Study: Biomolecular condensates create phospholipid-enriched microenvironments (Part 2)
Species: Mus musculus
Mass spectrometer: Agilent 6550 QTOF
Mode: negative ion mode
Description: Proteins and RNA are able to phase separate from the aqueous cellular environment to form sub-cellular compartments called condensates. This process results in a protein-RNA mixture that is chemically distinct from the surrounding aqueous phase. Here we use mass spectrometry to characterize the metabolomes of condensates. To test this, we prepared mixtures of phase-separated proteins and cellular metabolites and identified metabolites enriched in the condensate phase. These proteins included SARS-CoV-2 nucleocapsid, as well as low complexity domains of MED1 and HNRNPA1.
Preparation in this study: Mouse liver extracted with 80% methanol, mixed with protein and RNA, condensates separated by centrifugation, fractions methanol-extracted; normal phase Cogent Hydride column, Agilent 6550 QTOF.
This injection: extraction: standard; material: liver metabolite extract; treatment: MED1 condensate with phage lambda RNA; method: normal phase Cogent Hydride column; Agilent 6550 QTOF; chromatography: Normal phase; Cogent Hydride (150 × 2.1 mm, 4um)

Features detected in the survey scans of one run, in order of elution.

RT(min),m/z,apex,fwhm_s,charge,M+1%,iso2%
1.87,302.010,1.5e4,8,-,-,-
1.87,569.016,1.5e4,34,-,-,-
1.87,587.015,1.4e4,33,-,-,-
1.87,247.000,1.4e4,6,-,-,-
1.87,675.029,1.3e4,25,-,-,-
1.87,669.022,1.3e4,29,-,-,-
1.87,507.015,1.3e4,31,-,-,-
1.87,585.013,1.3e4,30,-,-,-
1.87,681.021,1.3e4,25,-,-,-
1.87,679.022,1.2e4,27,-,-,-
1.87,729.024,1.2e4,14,-,-,-
1.87,691.021,1.2e4,25,-,-,-
1.87,635.022,1.2e4,30,-,-,-
1.87,647.021,1.1e4,27,-,-,-
1.87,709.026,1.1e4,25,-,-,-
1.87,703.022,1.1e4,17,-,-,-
1.87,715.028,1.1e4,25,-,-,-
1.88,367.006,2.1e4,120,-,-,-
1.88,622.133,1.9e4,43,-,-,-
1.88,503.195,1.9e4,16,-,-,-
1.88,326.024,1.7e4,31,-,-,-
1.88,517.211,1.5e4,11,-,-,-
1.88,636.084,1.5e4,19,-,-,-
1.88,529.013,1.5e4,30,-,-,-
1.88,313.003,1.4e4,36,-,-,-
1.88,355.050,1.4e4,8,-,-,-
1.88,659.027,1.3e4,24,-,-,-
1.88,300.010,1.3e4,11,-,-,-
1.88,100.961,1.3e4,11,-,-,-
1.88,290.007,1.3e4,9,-,-,-
1.88,751.025,1.2e4,20,-,-,-
1.88,498.027,1.2e4,14,-,-,-
1.88,777.026,1.1e4,10,-,-,-
1.90,427.015,2.4e4,19,-,-,-
1.90,287.052,1.9e4,24,-,-,-
1.90,363.004,1.8e4,48,-,-,-
1.90,101.024,1.5e4,24,-,-,-
1.90,477.006,1.4e4,32,-,-,-
1.90,559.012,1.3e4,31,-,-,-
1.90,366.015,1.2e4,23,-,-,-
1.90,480.016,1.1e4,10,-,-,-
1.90,444.015,1.0e4,16,-,-,-
1.92,267.011,3.2e4,62,-,-,-
1.92,234.997,2.0e4,50,-,-,-
1.92,660.038,1.9e4,30,-,-,-
1.92,209.028,1.7e4,23,-,-,-
1.92,411.010,1.4e4,30,-,-,-
1.92,231.101,1.3e4,27,-,-,-
1.92,607.021,1.3e4,30,-,-,-
1.92,348.001,1.3e4,12,-,-,-
1.92,533.016,1.2e4,32,-,-,-
1.92,696.026,1.1e4,11,-,-,-
1.93,252.015,3.4e4,106,-,-,-
1.93,473.025,3.3e4,22,-,-,-
1.93,265.148,2.1e4,53,-,-,-
1.93,449.099,2.0e4,42,-,-,-
1.93,435.083,1.8e4,44,-,-,-
1.93,135.972,1.6e4,45,-,-,-
1.93,288.014,1.6e4,16,-,-,-
1.93,617.020,1.5e4,6,-,-,-
1.93,247.003,1.5e4,7,-,-,-
1.93,472.026,1.5e4,22,-,-,-
1.93,475.015,1.3e4,35,-,-,-
1.93,214.013,1.3e4,23,-,-,-
1.93,484.013,1.2e4,10,-,-,-
1.93,416.016,1.2e4,31,-,-,-
1.93,307.080,1.2e4,13,-,-,-
1.93,307.102,1.2e4,8,-,-,-
1.93,279.019,1.2e4,9,-,-,-
1.93,360.008,1.1e4,7,-,-,-
1.95,302.032,3.3e4,7,-,-,-
1.95,163.988,2.6e4,33,-,-,-
1.95,537.222,2.0e4,17,-,-,-
1.95,207.004,1.7e4,32,-,-,-
1.95,297.003,1.5e4,60,-,-,-
1.95,365.007,1.5e4,40,-,-,-
1.95,447.016,1.4e4,29,-,-,-
1.95,483.016,1.4e4,37,-,-,-
1.95,661.026,1.2e4,27,-,-,-
1.95,260.977,1.2e4,9,-,-,-
1.95,526.018,1.0e4,13,-,-,-
1.95,512.018,1.0e4,11,-,-,-
1.97,214.099,4.3e4,5,-,-,-
1.97,250.077,3.1e4,6,-,-,-
1.97,192.023,2.3e4,44,-,-,-
1.97,431.010,1.7e4,83,-,-,-
1.97,192.911,1.6e4,22,-,-,-
1.97,508.038,1.5e4,26,-,-,-
1.97,331.007,1.3e4,18,-,-,-
1.97,312.172,1.3e4,21,-,-,-
1.97,234.016,1.2e4,11,-,-,-
1.97,667.022,1.2e4,28,-,-,-
1.97,428.019,1.1e4,13,-,-,-
1.98,209.935,2.7e4,12,-,-,-
1.98,213.514,1.6e4,29,-,-,-
1.98,474.024,1.5e4,19,-,-,-
1.98,330.998,1.4e4,12,-,-,-
1.98,515.016,1.4e4,31,-,-,-
1.98,627.020,1.3e4,29,-,-,-
1.98,625.019,1.2e4,30,-,-,-
1.98,789.050,1.2e4,21,-,-,-
1.98,677.024,1.1e4,26,-,-,-
1.98,218.965,1.1e4,15,-,-,-
1.98,741.026,1.1e4,19,-,-,-
2.00,671.132,2.6e4,12,1,40,-
2.00,200.989,2.1e4,23,-,-,-
2.00,272.884,2.1e4,19,-,-,-
2.00,268.994,2.0e4,76,-,-,-
2.00,126.905,1.9e4,42,-,-,-
2.00,375.006,1.3e4,32,-,-,-
2.00,591.014,1.3e4,30,-,-,-
2.00,399.055,1.0e4,6,-,-,-
2.01,335.061,2.9e4,51,-,-,-
2.01,117.997,2.1e4,21,-,-,-
2.01,247.000,1.5e4,20,-,-,-
2.01,525.017,1.3e4,33,-,-,-
2.01,484.016,1.1e4,15,-,-,-
2.01,187.000,1.1e4,8,-,-,-
2.01,745.026,1.1e4,26,-,-,-
2.03,503.008,1.5e4,42,-,-,-
2.03,355.004,1.5e4,40,-,-,-
2.03,276.025,1.5e4,27,-,-,-
2.03,543.016,1.3e4,35,-,-,-
2.03,553.014,1.3e4,29,-,-,-
2.03,434.013,1.3e4,31,-,-,-
2.03,314.012,1.1e4,14,-,-,-
2.05,607.132,4.0e4,50,1,26,-
2.05,395.000,1.5e4,58,-,-,-
2.05,360.003,1.2e4,17,-,-,-
2.05,500.017,1.0e4,15,-,-,-
2.06,361.997,3.1e4,54,-,-,-
2.06,220.028,2.3e4,20,-,-,-
2.06,339.007,1.8e4,41,-,-,-
2.06,307.004,1.6e4,49,-,-,-
2.06,419.008,1.6e4,40,-,-,-
2.06,337.005,1.5e4,37,-,-,-
2.06,489.013,1.4e4,69,-,-,-
2.06,615.020,1.3e4,15,-,-,-
2.06,374.011,1.2e4,23,-,-,-
2.06,885.549,1.2e4,16,-,-,-
2.06,364.008,1.2e4,21,-,-,-
2.08,309.102,3.8e4,35,-,-,-
2.08,288.997,1.5e4,23,-,-,-
2.08,429.012,1.5e4,39,-,-,-
2.08,497.027,1.4e4,24,-,-,-
2.08,611.018,1.3e4,30,-,-,-
2.08,329.154,1.3e4,14,-,-,-
2.08,312.011,1.2e4,19,-,-,-
2.08,488.017,1.1e4,8,-,-,-
2.08,530.019,1.1e4,16,-,-,-
2.08,538.019,1.0e4,7,-,-,-
2.08,550.019,1.0e4,8,-,-,-
2.10,341.004,4.1e4,203,-,-,-
2.10,317.029,2.8e4,14,-,-,-
2.10,238.986,2.5e4,41,-,-,-
2.10,212.981,2.0e4,7,-,-,-
2.10,188.000,1.7e4,47,-,-,-
2.10,264.999,1.6e4,14,-,-,-
2.10,334.015,1.4e4,27,-,-,-
2.10,266.027,1.4e4,25,-,-,-
2.10,498.022,1.3e4,17,-,-,-
2.10,506.018,1.0e4,15,-,-,-
2.11,275.000,1.5e4,36,-,-,-
2.11,527.011,1.4e4,29,-,-,-
2.11,561.016,1.3e4,34,-,-,-
2.11,196.986,1.3e4,30,-,-,-
2.11,217.024,1.0e4,9,-,-,-
2.13,244.989,4.0e4,116,-,-,-
2.13,351.008,1.7e4,14,-,-,-
2.13,159.030,1.6e4,12,-,-,-
2.13,376.024,1.5e4,11,-,-,-
2.13,331.016,1.5e4,11,-,-,-
2.13,433.009,1.4e4,36,-,-,-
2.13,348.002,1.4e4,26,-,-,-
2.13,645.085,1.3e4,24,-,-,-
2.13,666.358,1.1e4,15,-,-,-
2.15,131.035,1.7e4,17,-,-,-
2.15,390.017,1.4e4,28,-,-,-
2.15,471.008,1.3e4,31,-,-,-
2.15,87.045,1.3e4,8,-,-,-
2.15,350.011,1.2e4,30,-,-,-
2.15,170.007,1.2e4,8,-,-,-
2.15,723.027,9.7e3,10,-,-,-
2.16,255.590,3.2e4,56,-,-,-
2.16,100.961,1.4e4,10,-,-,-
2.16,397.005,1.4e4,34,-,-,-
2.16,320.005,1.2e4,26,-,-,-
2.16,215.011,1.2e4,9,-,-,-
2.18,357.006,1.6e4,41,-,-,-
2.18,299.004,1.3e4,33,-,-,-
2.18,103.004,1.1e4,9,-,-,-
2.20,290.012,1.5e4,12,-,-,-
2.20,325.003,1.4e4,24,-,-,-
2.21,330.004,1.6e4,54,-,-,-
2.21,272.002,1.3e4,19,-,-,-
2.21,356.012,1.1e4,26,-,-,-
2.23,101.002,1.4e4,32,-,-,-
2.23,457.012,1.4e4,61,-,-,-
2.23,451.012,1.3e4,33,-,-,-
2.23,283.002,1.3e4,27,-,-,-
2.23,60.017,1.2e4,8,-,-,-
2.25,254.988,3.7e4,42,-,-,-
2.25,339.195,2.7e4,66,-,-,-
2.25,741.236,2.1e4,12,-,-,-
2.25,581.251,1.8e4,20,-,-,-
2.25,428.077,1.7e4,11,-,-,-
2.25,361.006,1.7e4,39,-,-,-
2.25,289.000,1.6e4,25,-,-,-
2.25,247.004,1.2e4,8,-,-,-
2.26,247.073,3.4e4,20,-,-,-
2.26,282.034,2.5e4,12,-,-,-
2.26,199.025,2.3e4,51,-,-,-
2.26,219.488,1.5e4,14,-,-,-
2.26,235.064,1.3e4,23,-,-,-
2.28,303.028,4.1e4,14,-,-,-
2.28,333.175,1.9e4,18,-,-,-
2.28,235.923,1.9e4,20,-,-,-
2.28,211.098,1.8e4,22,-,-,-
2.28,256.088,1.8e4,26,-,-,-
2.28,276.112,1.7e4,14,-,-,-
2.28,303.083,1.4e4,8,-,-,-
2.28,300.015,1.3e4,17,-,-,-
2.28,379.252,1.3e4,14,-,-,-
2.30,114.934,2.9e4,117,-,-,-
2.30,343.003,2.7e4,69,-,-,-
2.30,363.108,2.4e4,12,-,-,-
2.30,306.051,2.3e4,11,-,-,-
2.30,325.668,2.3e4,21,-,-,-
2.30,492.149,2.2e4,7,-,-,-
2.30,206.028,2.2e4,28,-,-,-
2.30,158.106,1.8e4,12,-,-,-
2.30,89.024,1.6e4,21,-,-,-
2.30,384.013,1.5e4,38,-,-,-
2.30,421.005,1.4e4,35,-,-,-
2.30,235.098,1.3e4,16,-,-,-
2.30,173.050,1.3e4,20,-,-,-
2.31,242.072,3.7e4,33,-,-,-
2.31,401.106,3.6e4,9,-,-,-
2.31,111.018,3.5e4,13,-,-,-
2.31,182.031,3.2e4,34,-,-,-
2.31,318.159,2.7e4,21,-,-,-
2.31,259.002,2.5e4,110,-,-,-
2.31,143.108,2.0e4,18,-,-,-
2.31,425.012,1.9e4,42,-,-,-
2.31,118.928,1.8e4,61,-,-,-
2.31,351.221,1.7e4,31,-,-,-
2.31,157.123,1.6e4,17,-,-,-
2.31,146.042,1.6e4,12,-,-,-
2.31,283.119,1.5e4,14,-,-,-
2.31,323.005,1.5e4,29,-,-,-
2.31,197.014,1.4e4,19,-,-,-
2.31,241.217,1.3e4,6,-,-,-
2.31,185.155,1.3e4,7,-,-,-
2.31,199.171,1.2e4,12,-,-,-
2.31,236.101,1.2e4,10,-,-,-
2.33,331.000,1.8e4,22,-,-,-
2.33,265.050,1.8e4,10,-,-,-
2.33,228.161,1.8e4,28,-,-,-
2.33,352.008,1.5e4,41,-,-,-
2.33,265.003,1.5e4,19,-,-,-
2.33,270.004,1.4e4,38,-,-,-
2.33,250.997,1.3e4,16,-,-,-
2.33,262.998,1.3e4,7,-,-,-
2.35,189.041,4.4e4,17,-,-,-
2.35,97.004,1.3e4,4,-,-,-
2.36,41.997,4.3e4,16,-,-,-
2.36,120.046,3.0e4,19,-,-,-
2.36,327.102,2.6e4,14,-,-,-
2.36,114.031,2.1e4,10,-,-,-
2.36,353.001,1.9e4,7,-,-,-
2.36,236.999,1.5e4,39,-,-,-
2.36,159.066,1.5e4,10,-,-,-
2.38,283.933,1.5e4,14,-,-,-
2.40,334.014,1.4e4,5,-,-,-
2.41,124.008,3.4e4,19,-,-,-
2.41,665.355,2.7e4,88,-,-,-
2.41,590.151,2.6e4,11,-,-,-
2.41,146.989,2.0e4,85,-,-,-
2.41,154.018,2.0e4,11,-,-,-
2.41,651.340,1.7e4,31,-,-,-
2.43,217.981,4.4e4,18,-,-,-
2.43,196.905,2.0e4,44,-,-,-
2.43,469.006,1.7e4,39,-,-,-
2.44,317.042,3.8e4,16,-,-,-
2.46,473.029,4.3e4,18,-,-,-
2.46,209.007,1.6e4,12,-,-,-
2.49,212.980,2.1e4,5,-,-,-
2.49,273.002,1.8e4,38,-,-,-
2.49,255.017,1.5e4,13,-,-,-
2.56,250.954,3.1e4,16,-,-,-
2.58,336.899,4.1e4,28,-,-,-
2.58,280.989,1.6e4,7,-,-,-
2.58,297.147,1.6e4,10,-,-,-
2.59,258.922,1.9e4,27,-,-,-
2.59,307.102,1.7e4,22,-,-,-
2.59,121.030,1.6e4,6,-,-,-
2.61,39.004,3.9e4,136,-,-,-
2.61,213.041,2.3e4,18,-,-,-
2.61,182.997,2.1e4,52,-,-,-
2.61,192.019,1.9e4,9,-,-,-
2.61,351.221,1.7e4,8,-,-,-
2.63,334.062,2.4e4,69,-,-,-
2.63,330.041,2.4e4,57,-,-,-
2.63,131.035,2.2e4,17,-,-,-
2.63,96.961,2.0e4,33,-,-,-
2.63,503.008,1.6e4,4,-,-,-
2.64,503.268,3.0e4,20,-,-,-
2.64,157.123,2.2e4,15,-,-,-
2.64,159.066,1.9e4,13,-,-,-
2.64,307.097,1.9e4,23,-,-,-
2.64,178.051,1.8e4,7,-,-,-
2.64,272.059,1.8e4,7,-,-,-
2.66,272.995,4.1e4,15,-,-,-
2.66,158.106,3.7e4,20,-,-,-
2.66,333.034,3.1e4,19,-,-,-
2.66,143.081,2.5e4,16,-,-,-
2.66,171.139,2.4e4,35,-,-,-
2.66,369.006,2.2e4,103,-,-,-
2.66,227.202,2.1e4,8,-,-,-
2.66,206.030,2.0e4,16,-,-,-
2.66,213.187,2.0e4,8,-,-,-
2.66,202.104,2.0e4,7,-,-,-
2.66,241.217,1.9e4,9,-,-,-
2.66,199.171,1.9e4,9,-,-,-
2.66,234.566,1.9e4,7,-,-,-
2.66,185.155,1.7e4,8,-,-,-
2.68,211.001,4.2e4,15,-,-,-
2.68,151.061,3.7e4,11,-,-,-
2.68,235.923,2.7e4,17,-,-,-
2.68,88.004,2.5e4,45,-,-,-
2.68,334.055,2.4e4,7,-,-,-
2.68,127.016,2.4e4,12,-,-,-
2.68,123.545,2.3e4,13,-,-,-
2.68,325.668,2.3e4,18,-,-,-
2.68,143.108,2.1e4,15,-,-,-
2.68,269.249,1.9e4,6,-,-,-
2.68,215.067,1.9e4,40,-,-,-
2.68,272.000,1.6e4,5,-,-,-
2.69,219.489,3.0e4,18,-,-,-
2.69,463.188,2.9e4,20,-,-,-
2.69,318.159,2.3e4,16,-,-,-
2.69,132.997,1.7e4,4,-,-,-
2.74,165.040,2.6e4,21,-,-,-
2.74,352.010,1.4e4,16,-,-,-
2.76,132.924,4.2e4,122,-,-,-
2.76,524.308,2.1e4,5,-,-,-
2.76,167.020,1.6e4,10,-,-,-
2.77,238.983,2.0e4,13,-,-,-
2.77,254.997,1.7e4,11,-,-,-
2.77,427.011,1.5e4,8,-,-,-
2.77,375.006,1.4e4,10,-,-,-
2.79,113.025,1.9e4,15,-,-,-
2.79,459.000,1.6e4,16,-,-,-
2.81,673.199,2.8e4,19,-,-,-
2.81,234.994,2.7e4,41,-,-,-
2.81,481.131,2.2e4,22,-,-,-
2.81,288.999,1.6e4,5,-,-,-
2.81,339.009,1.6e4,12,-,-,-
2.81,276.954,1.5e4,9,-,-,-
2.81,236.002,1.5e4,9,-,-,-
2.83,238.019,2.3e4,16,-,-,-
2.84,505.012,1.5e4,14,-,-,-
2.84,651.339,1.2e4,6,-,-,-
2.86,189.058,4.0e4,18,-,-,-
2.86,71.014,2.8e4,19,-,-,-
2.86,437.015,2.3e4,20,-,-,-
2.86,491.005,1.5e4,14,-,-,-
2.86,72.993,1.5e4,12,-,-,-
2.89,358.040,2.0e4,9,-,-,-
2.89,243.063,2.0e4,12,-,-,-
2.89,320.995,1.9e4,34,-,-,-
2.89,523.010,1.4e4,10,-,-,-
2.89,790.260,1.4e4,7,-,-,-
2.89,307.003,1.3e4,12,-,-,-
2.91,360.033,1.7e4,10,-,-,-
2.91,361.020,1.6e4,14,-,-,-
2.91,475.101,1.4e4,9,-,-,-
2.92,185.010,3.3e4,18,-,-,-
2.92,278.005,1.5e4,10,-,-,-
2.92,355.006,1.3e4,7,-,-,-
2.94,674.039,1.7e4,26,-,-,-
2.94,126.905,1.7e4,19,-,-,-
2.94,435.004,1.5e4,17,-,-,-
2.96,127.002,2.0e4,37,-,-,-
2.96,356.992,1.8e4,13,-,-,-
2.96,135.971,1.4e4,6,-,-,-
2.97,279.001,4.5e4,20,-,-,-
2.97,289.275,1.7e4,9,-,-,-
2.97,208.935,1.3e4,6,-,-,-
2.99,44.997,1.9e4,18,-,-,-
2.99,125.001,1.8e4,20,-,-,-
2.99,280.993,1.7e4,23,-,-,-
3.02,186.046,2.7e4,14,-,-,-
3.02,357.097,2.0e4,9,-,-,-
3.02,238.985,1.9e4,15,-,-,-
3.04,136.892,1.7e4,22,-,-,-
3.06,473.028,3.4e4,40,-,-,-
3.06,387.023,2.6e4,29,-,-,-
3.06,271.986,1.7e4,6,-,-,-
3.07,287.993,2.8e4,17,-,-,-
